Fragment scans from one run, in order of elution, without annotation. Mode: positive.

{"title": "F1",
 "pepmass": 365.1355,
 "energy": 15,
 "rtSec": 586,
 "peakList": [[351.166,714],[338.236,550],[336.913,469],[325.984,285],[317.353,285],[311.173,999],[306.164,449],[305.339,306],[277.141,408],[243.138,326],[232.810,652],[203.053,632],[184.890,419],[184.884,784]]}

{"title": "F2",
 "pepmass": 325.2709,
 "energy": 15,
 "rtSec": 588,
 "peakList": [[316.720,378],[308.686,512],[302.988,426],[293.991,500],[287.736,402],[277.128,512],[275.324,573],[271.252,999],[260.902,475],[248.010,390],[235.128,512],[233.806,439],[207.001,524],[187.775,402],[186.221,634],[160.203,451],[141.818,536],[131.925,585]]}

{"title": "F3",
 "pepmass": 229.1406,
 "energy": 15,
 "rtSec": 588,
 "peakList": [[229.141,999],[227.145,446],[224.758,392],[215.118,446],[203.147,410],[191.876,408],[188.143,339],[188.094,339],[184.091,678],[170.087,392],[160.077,446],[147.053,428],[141.070,321],[135.103,464],[135.054,357],[134.095,464],[133.077,409],[133.065,357]]}

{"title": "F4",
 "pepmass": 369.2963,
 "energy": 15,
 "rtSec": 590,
 "peakList": [[369.298,999],[339.168,34],[325.331,38],[310.207,42],[309.206,30],[301.169,57],[257.083,38],[252.130,32],[238.005,66],[234.981,28],[222.834,28],[104.993,37]]}

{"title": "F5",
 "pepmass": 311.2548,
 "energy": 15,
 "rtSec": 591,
 "peakList": [[303.039,553],[292.132,522],[287.012,507],[283.191,599],[278.207,584],[273.776,999],[266.059,599],[261.180,569],[255.713,507],[240.967,522],[217.812,584],[215.966,538],[212.211,676],[185.889,507],[185.057,569],[174.961,569],[121.922,692],[114.961,538]]}

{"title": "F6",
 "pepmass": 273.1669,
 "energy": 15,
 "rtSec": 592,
 "peakList": [[273.164,999],[249.895,318],[230.140,349],[230.084,419],[215.168,235],[214.095,637],[202.159,251],[199.122,385],[197.859,435],[192.090,318],[191.117,452],[189.770,251],[181.074,502],[174.061,519],[171.070,268],[164.190,519],[123.090,251]]}

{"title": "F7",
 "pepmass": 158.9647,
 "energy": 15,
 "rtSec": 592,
 "peakList": [[146.095,366],[146.071,390],[144.075,512],[143.079,707],[143.073,779],[142.076,682],[121.012,779],[120.086,804],[118.063,999],[117.056,439],[116.063,828]]}

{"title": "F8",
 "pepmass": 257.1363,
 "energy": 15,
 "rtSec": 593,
 "peakList": [[257.136,526],[255.085,402],[253.273,368],[233.093,350],[217.154,999],[217.104,315],[216.110,403],[203.064,333],[171.104,333],[165.072,403],[160.069,526],[158.098,333],[142.063,280],[136.089,929],[131.075,368]]}

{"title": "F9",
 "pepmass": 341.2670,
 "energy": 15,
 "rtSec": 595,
 "peakList": [[297.164,470],[276.098,999],[216.837,705],[163.089,940],[163.027,793],[132.068,441],[125.084,646]]}

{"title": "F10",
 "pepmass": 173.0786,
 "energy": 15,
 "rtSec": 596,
 "peakList": [[168.790,782],[158.094,999],[158.081,652],[157.955,782],[151.141,630],[148.087,608],[144.081,565],[143.070,478],[138.159,543],[134.927,934],[133.859,521],[132.082,472],[132.078,653],[130.068,500],[129.048,625],[112.065,825],[109.951,434],[104.049,543]]}

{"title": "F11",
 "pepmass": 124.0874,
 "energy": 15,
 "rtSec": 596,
 "peakList": [[124.086,999],[120.021,609],[107.062,414]]}

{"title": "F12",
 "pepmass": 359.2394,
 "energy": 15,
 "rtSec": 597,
 "peakList": [[359.238,999],[357.693,21],[349.903,29],[329.362,22],[329.202,22],[279.150,21],[272.288,44],[268.299,33],[266.170,35],[248.165,34],[233.078,37],[225.035,56],[184.888,21],[166.083,26],[136.826,29]]}

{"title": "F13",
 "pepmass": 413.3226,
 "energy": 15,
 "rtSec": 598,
 "peakList": [[413.321,999],[394.281,104],[375.252,65],[356.294,87],[353.732,65],[345.181,42],[328.084,67],[327.220,51],[305.138,42],[295.224,42],[289.104,51],[284.926,45],[260.863,45],[247.077,62],[211.197,51],[200.864,82],[184.885,48],[136.046,42]]}

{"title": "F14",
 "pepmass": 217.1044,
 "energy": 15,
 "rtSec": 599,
 "peakList": [[217.106,719],[213.227,487],[207.076,317],[196.775,414],[185.104,451],[177.107,305],[175.060,329],[149.958,475],[147.863,548],[145.849,317],[140.051,329],[138.103,341],[136.026,646],[133.157,317],[123.115,329],[121.007,341],[116.107,999],[113.015,364]]}

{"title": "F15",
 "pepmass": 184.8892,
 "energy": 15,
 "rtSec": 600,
 "peakList": [[156.082,930],[144.864,999],[144.053,789]]}

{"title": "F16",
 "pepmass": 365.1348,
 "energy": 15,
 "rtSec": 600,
 "peakList": [[365.132,880],[344.973,414],[336.941,414],[324.255,634],[297.746,463],[283.148,463],[261.999,463],[200.124,487],[181.085,999],[166.073,439],[149.027,634]]}

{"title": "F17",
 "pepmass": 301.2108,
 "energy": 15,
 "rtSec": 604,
 "peakList": [[277.109,422],[244.057,444],[216.175,422],[215.119,999],[200.071,333],[192.170,486],[191.129,733],[187.125,511],[184.115,710],[179.034,333],[172.059,577],[168.080,422],[157.093,599],[137.070,395],[128.142,488],[109.076,333],[105.072,466],[104.072,977]]}

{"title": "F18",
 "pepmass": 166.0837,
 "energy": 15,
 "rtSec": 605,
 "peakList": [[152.061,509],[151.087,697],[151.027,402],[147.091,375],[137.990,402],[126.074,453],[124.092,916],[124.087,999],[123.093,777],[122.075,536],[107.063,643]]}

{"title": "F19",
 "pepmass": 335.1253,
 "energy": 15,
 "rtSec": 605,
 "peakList": [[249.190,555],[234.983,999],[186.057,924],[186.007,666],[185.887,703],[133.075,666]]}

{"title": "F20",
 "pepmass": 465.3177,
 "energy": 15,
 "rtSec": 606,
 "peakList": [[465.321,999],[461.418,315],[453.506,352],[355.072,297],[314.872,278],[269.078,445],[261.103,445],[200.974,297],[198.020,260],[184.895,538],[163.110,260],[135.004,408],[128.956,482]]}

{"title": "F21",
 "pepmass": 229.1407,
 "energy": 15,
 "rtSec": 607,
 "peakList": [[229.140,736],[205.142,648],[200.808,561],[199.236,666],[192.864,508],[189.152,526],[175.886,701],[166.819,999],[158.192,701],[151.814,894],[148.086,841],[145.085,526],[136.085,929],[134.056,754],[127.077,507],[112.916,526],[103.888,648],[100.856,543]]}

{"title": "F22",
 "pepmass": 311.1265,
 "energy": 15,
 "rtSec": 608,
 "peakList": [[294.143,421],[286.189,245],[271.157,316],[268.262,368],[268.113,263],[256.161,649],[252.130,649],[250.928,368],[243.144,666],[229.192,403],[221.093,346],[206.145,403],[178.020,298],[171.874,631],[163.211,263],[142.940,999],[137.914,245],[127.050,263]]}

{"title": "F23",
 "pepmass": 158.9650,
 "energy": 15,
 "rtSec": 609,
 "peakList": [[146.098,411],[145.078,999],[144.076,847],[143.073,543],[142.067,369],[135.092,391],[130.072,717],[118.044,739],[114.093,449],[114.073,304],[105.046,500]]}

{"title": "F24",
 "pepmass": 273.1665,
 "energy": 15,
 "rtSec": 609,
 "peakList": [[273.168,999],[248.091,236],[230.107,213],[213.078,283],[191.124,260],[180.081,177],[173.950,177],[161.108,283],[156.063,236],[134.096,283]]}

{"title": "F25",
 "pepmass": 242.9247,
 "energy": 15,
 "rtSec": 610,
 "peakList": [[224.122,216],[214.102,486],[212.108,351],[204.173,270],[202.093,378],[189.137,257],[189.110,283],[188.122,472],[170.085,364],[158.097,999],[153.840,526],[136.087,513],[132.080,257],[121.063,432],[115.056,230]]}

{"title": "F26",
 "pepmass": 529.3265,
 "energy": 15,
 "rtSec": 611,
 "peakList": [[529.330,999],[514.929,156],[496.660,160],[493.572,176],[468.944,152],[384.844,160],[378.903,260],[370.194,192],[333.209,180],[330.336,156],[327.198,300],[282.098,212],[280.283,180],[226.949,240],[221.881,160],[205.760,316],[173.070,148],[162.866,200]]}

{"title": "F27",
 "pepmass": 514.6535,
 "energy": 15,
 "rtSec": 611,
 "peakList": [[514.654,999],[511.817,139],[507.782,161],[502.341,217],[449.119,150],[397.960,172],[381.349,228],[377.673,139],[312.877,144],[300.883,155],[270.906,167],[254.295,244],[242.922,155],[191.041,155],[184.892,416],[133.873,205],[132.987,139],[106.953,144]]}

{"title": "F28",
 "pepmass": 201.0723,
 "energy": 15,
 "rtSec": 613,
 "peakList": [[187.135,268],[171.102,285],[164.084,571],[162.103,571],[162.092,999],[157.091,339],[147.077,268],[146.071,442],[108.068,392]]}

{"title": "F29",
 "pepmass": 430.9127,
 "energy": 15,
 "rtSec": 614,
 "peakList": [[357.224,133],[312.132,125],[236.901,343],[179.090,203],[158.966,999]]}

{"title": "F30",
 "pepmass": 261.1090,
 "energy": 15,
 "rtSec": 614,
 "peakList": [[246.227,687],[246.129,656],[244.206,687],[234.123,749],[215.123,562],[204.174,812],[197.092,718],[158.065,593],[133.089,656],[121.074,718],[121.067,999],[117.057,437],[103.058,898]]}

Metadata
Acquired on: Waters SYNAPT G2-S
